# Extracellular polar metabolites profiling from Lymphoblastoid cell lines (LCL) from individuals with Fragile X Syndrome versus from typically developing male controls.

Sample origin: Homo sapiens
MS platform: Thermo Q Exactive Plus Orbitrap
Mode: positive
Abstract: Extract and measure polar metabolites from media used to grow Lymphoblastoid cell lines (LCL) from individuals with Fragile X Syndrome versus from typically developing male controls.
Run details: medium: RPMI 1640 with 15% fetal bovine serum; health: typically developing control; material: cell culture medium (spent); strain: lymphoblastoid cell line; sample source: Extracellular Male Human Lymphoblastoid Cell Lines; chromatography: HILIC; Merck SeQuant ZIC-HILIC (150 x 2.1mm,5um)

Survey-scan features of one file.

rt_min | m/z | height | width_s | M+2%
13.73 | 112.087 | 1.4e6 | 16 | -
13.75 | 74.097 | 1.2e7 | 7 | -
13.82 | 88.076 | 6.2e6 | 9 | -
14.14 | 171.149 | 2.5e6 | 25 | -
14.14 | 112.087 | 1.4e6 | 26 | -
14.16 | 74.097 | 1.3e7 | 31 | -
14.16 | 88.076 | 6.2e6 | 12 | -
14.48 | 112.087 | 9.2e5 | 10 | -
14.51 | 171.149 | 2.5e6 | 20 | -
14.60 | 112.087 | 1.0e6 | 20 | -
14.68 | 74.097 | 1.5e7 | 18 | -
14.68 | 171.149 | 2.6e6 | 12 | -
14.68 | 111.092 | 9.6e5 | 82 | -
14.85 | 131.163 | 6.8e5 | 12 | -
14.94 | 112.087 | 7.4e5 | 7 | -
14.99 | 74.097 | 1.4e7 | 13 | -
15.02 | 115.123 | 1.2e6 | 22 | -
15.09 | 74.097 | 1.4e7 | 4 | -
15.19 | 88.076 | 6.3e6 | 18 | -
15.29 | 74.097 | 1.5e7 | 13 | -
15.29 | 88.076 | 6.4e6 | 29 | -
15.29 | 171.149 | 2.8e6 | 44 | -
15.60 | 74.097 | 1.4e7 | 16 | -
15.89 | 74.097 | 1.4e7 | 18 | -
15.97 | 128.954 | 1.3e6 | 148 | -
16.02 | 74.097 | 1.4e7 | 9 | -
16.19 | 171.149 | 2.9e6 | 58 | -
16.21 | 128.953 | 1.8e6 | 15 | -
16.41 | 88.076 | 6.2e6 | 7 | -
